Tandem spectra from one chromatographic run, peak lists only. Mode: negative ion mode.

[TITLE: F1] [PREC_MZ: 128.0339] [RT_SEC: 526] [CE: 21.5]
128.0340=100
99.9242=13
53.0763=12
85.9704=10
END

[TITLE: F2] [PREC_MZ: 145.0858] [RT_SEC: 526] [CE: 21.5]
115.9193=100
100.9321=77
116.9194=10
101.9324=9
99.9243=6
70.8881=5
116.9273=4
END

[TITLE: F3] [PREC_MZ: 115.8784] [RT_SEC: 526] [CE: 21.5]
99.9243=100
70.6685=15
115.8805=6
END

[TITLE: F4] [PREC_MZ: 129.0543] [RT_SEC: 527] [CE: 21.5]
70.6704=100
99.9243=27
85.0279=22
125.6867=18
80.8155=15
62.4609=15
END

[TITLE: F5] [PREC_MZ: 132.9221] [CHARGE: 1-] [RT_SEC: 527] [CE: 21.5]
115.9193=100
132.9221=20
100.9321=8
116.9193=5
END

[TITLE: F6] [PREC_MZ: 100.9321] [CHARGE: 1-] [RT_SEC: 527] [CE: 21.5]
100.9321=100
100.9246=30
99.9243=29
100.9023=1
100.8957=1
100.9654=1
END

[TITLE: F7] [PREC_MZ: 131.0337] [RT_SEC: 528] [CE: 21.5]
113.9248=100
99.9243=46
87.0435=18
131.0335=17
85.0642=7
94.8911=5
66.9030=5
END

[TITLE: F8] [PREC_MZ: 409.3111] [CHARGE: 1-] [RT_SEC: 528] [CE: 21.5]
409.3109=100
409.1969=1
409.4235=1
END

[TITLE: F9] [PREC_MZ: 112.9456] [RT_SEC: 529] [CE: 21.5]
68.9942=100
END

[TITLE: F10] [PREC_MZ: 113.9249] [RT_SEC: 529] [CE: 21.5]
113.9248=100
68.9942=29
69.9975=27
97.9299=10
71.1015=6
END

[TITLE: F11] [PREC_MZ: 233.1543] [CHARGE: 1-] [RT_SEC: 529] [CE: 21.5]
233.1543=100
83.0487=2
69.8993=2
105.1096=1
99.0575=1
END

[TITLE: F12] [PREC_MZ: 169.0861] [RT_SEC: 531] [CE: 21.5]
69.0224=100
69.0181=87
125.0959=78
169.0868=35
112.0378=7
END

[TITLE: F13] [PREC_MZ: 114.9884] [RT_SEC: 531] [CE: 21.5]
99.9243=100
97.9298=13
68.9942=9
END

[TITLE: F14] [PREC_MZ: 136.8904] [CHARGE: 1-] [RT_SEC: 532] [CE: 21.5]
136.8905=100
93.0333=5
104.9209=2
54.0173=2
END

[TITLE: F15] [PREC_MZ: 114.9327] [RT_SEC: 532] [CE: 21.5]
114.9327=100
99.9243=74
68.9941=12
97.9299=11
END

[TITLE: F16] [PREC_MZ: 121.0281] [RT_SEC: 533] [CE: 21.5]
121.0281=100
70.5437=15
70.5394=13
107.7289=4
END

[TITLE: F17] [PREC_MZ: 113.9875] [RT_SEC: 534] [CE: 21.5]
68.9942=100
69.9976=87
97.9298=35
113.9876=25
111.9061=4
END

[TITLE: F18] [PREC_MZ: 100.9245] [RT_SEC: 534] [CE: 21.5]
100.9321=100
99.9243=39
100.9246=37
100.9025=1
100.9658=1
END

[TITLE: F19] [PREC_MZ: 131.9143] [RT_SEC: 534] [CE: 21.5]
115.9193=100
99.9243=9
100.9321=6
END

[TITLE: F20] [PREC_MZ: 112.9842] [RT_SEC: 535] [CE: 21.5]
68.9942=100
112.9842=11
END

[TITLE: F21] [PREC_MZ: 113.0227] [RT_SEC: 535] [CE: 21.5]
68.9942=100
END

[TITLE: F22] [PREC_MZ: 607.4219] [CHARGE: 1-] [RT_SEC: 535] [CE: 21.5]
70.8884=100
70.8927=47
193.7665=23
198.8438=23
198.7908=23
END

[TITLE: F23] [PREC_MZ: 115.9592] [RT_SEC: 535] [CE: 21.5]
99.9243=100
115.9596=7
END

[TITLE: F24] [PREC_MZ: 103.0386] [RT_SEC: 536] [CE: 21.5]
100.9243=100
57.0330=72
103.0387=44
99.9244=23
61.0160=20
96.1182=19
END

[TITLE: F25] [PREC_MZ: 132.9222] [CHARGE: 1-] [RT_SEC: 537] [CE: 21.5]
115.9193=100
132.9222=21
100.9322=9
116.9196=5
END

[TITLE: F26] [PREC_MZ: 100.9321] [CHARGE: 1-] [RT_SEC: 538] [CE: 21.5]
100.9321=100
100.9245=38
99.9243=37
100.9022=1
100.9652=1
END

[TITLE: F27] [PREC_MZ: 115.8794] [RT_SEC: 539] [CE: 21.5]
99.9243=100
115.8806=7
END

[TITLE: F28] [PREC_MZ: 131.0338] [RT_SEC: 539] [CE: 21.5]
113.9248=100
99.9244=47
87.0436=20
131.0336=8
109.1492=7
125.1170=6
85.0638=5
END

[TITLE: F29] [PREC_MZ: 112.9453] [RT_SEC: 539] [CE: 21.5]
68.9942=100
END

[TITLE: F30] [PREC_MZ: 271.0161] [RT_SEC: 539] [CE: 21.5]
112.9842=100
71.2101=31
71.2142=26
71.2175=14
71.2037=12
68.9939=9
162.6704=9
76.7383=9
103.4331=8
64.5003=8
END

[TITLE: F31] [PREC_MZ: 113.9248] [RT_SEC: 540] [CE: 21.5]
113.9249=100
68.9942=35
69.9976=34
97.9299=8
71.1004=7
77.9716=1
100.9825=1
END

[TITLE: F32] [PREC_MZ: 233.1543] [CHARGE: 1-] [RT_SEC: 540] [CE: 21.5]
233.1544=100
70.6625=7
70.6583=3
83.0485=2
79.1413=2
196.5694=2
68.4928=2
101.4912=2
END

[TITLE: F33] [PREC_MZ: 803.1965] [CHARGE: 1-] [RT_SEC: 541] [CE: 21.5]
165.0399=100
223.0280=57
239.0590=55
91.0205=28
351.2314=6
545.4033=6
435.4499=5
227.2024=5
147.1801=5
END

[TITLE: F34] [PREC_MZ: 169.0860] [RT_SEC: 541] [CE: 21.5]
125.0959=100
70.9008=45
169.0862=36
71.0488=13
125.0596=8
END

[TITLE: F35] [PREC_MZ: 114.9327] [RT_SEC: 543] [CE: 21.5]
114.9327=100
99.9243=64
68.9942=20
97.9297=13
71.0490=3
END

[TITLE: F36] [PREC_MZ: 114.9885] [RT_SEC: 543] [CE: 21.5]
99.9243=100
68.9942=19
97.9297=12
END

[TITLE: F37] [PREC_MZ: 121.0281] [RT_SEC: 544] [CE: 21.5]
121.0281=100
74.0062=3
110.9987=3
104.8841=3
END

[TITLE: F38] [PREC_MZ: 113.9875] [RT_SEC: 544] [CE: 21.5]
68.9942=100
69.9975=78
97.9300=20
113.9876=18
59.0484=3
END

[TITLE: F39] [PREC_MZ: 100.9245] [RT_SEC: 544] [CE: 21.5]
100.9245=100
79.0364=1
END

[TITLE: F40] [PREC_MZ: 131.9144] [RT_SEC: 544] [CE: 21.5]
115.9193=100
99.9241=12
100.9323=6
END

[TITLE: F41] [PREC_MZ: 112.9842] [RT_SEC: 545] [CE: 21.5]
68.9942=100
112.9842=9
END

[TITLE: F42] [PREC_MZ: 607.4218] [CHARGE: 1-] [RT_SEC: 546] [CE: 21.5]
71.2128=100
71.2168=75
54.1493=28
225.4745=27
422.8401=27
327.0629=27
82.2609=26
74.2883=26
END

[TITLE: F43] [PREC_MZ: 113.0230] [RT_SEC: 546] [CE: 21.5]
68.9942=100
END

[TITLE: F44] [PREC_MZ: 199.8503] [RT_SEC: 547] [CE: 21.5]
199.8501=100
99.9245=7
89.9251=2
85.0272=2
END

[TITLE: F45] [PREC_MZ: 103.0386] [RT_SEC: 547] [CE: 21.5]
57.0331=100
103.0384=46
100.9243=43
59.0486=22
END

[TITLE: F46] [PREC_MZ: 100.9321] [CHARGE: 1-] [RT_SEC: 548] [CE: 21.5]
100.9321=100
88.0887=1
END

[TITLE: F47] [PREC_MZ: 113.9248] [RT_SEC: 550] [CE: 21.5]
113.9248=100
68.9942=60
69.9976=50
70.9237=12
97.9297=12
87.9737=2
END

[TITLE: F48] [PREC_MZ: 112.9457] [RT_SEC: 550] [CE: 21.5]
68.9942=100
END

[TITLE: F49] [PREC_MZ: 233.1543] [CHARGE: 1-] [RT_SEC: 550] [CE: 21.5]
233.1542=100
83.0487=4
149.9933=2
188.9426=2
53.9772=1
52.9264=1
END

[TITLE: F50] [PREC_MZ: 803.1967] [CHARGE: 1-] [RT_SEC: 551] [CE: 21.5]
165.0397=100
239.0591=65
223.0280=64
91.0204=18
762.7774=5
427.1525=4
264.1409=4
755.4772=4
63.0351=4
294.8532=3
178.9809=3
END

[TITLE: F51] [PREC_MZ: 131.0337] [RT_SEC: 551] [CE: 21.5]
113.9249=100
99.9243=45
87.0435=28
131.0336=20
85.0647=10
112.1420=9
56.9140=8
89.0698=8
END

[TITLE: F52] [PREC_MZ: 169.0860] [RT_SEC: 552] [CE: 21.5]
125.0958=100
169.0856=28
END

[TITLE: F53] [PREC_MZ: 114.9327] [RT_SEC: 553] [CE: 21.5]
114.9326=100
99.9243=73
68.9941=24
97.9298=11
END

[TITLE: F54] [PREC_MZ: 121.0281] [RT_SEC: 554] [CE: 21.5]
121.0281=100
71.2134=11
71.2095=5
71.2076=4
110.1250=4
74.9473=3
68.4063=3
51.7358=3
71.1470=3
END

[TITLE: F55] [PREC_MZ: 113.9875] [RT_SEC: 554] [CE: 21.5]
68.9942=100
69.9975=95
113.9875=20
97.9299=18
70.9209=17
53.9002=3
END

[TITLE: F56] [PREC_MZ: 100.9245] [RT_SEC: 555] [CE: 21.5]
100.9245=100
55.9942=2
END

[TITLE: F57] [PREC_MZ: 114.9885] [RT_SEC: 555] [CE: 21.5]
99.9243=100
68.9943=25
97.9298=10
END

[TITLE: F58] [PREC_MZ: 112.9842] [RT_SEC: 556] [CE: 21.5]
68.9942=100
112.9841=9
END

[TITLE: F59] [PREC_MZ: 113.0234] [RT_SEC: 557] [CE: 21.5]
68.9942=100
END

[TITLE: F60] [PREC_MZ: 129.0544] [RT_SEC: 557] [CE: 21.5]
71.1551=100
85.0280=32
99.9248=28
127.0767=25
74.4698=22
114.8156=19
END

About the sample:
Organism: Solanum lycopersicum
Instrument: Thermo Q Exactive Plus Orbitrap
This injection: extract: isopropanol/chloroform/methanol lipid extraction; method: C30 reversed phase, negative mode; treatment: control (no waterlogging); material: roots; strain: Moneymaker; chromatography: Reversed phase; Thermo Accucore C30 (150 x 2.1mm,2.6um)
Dataset: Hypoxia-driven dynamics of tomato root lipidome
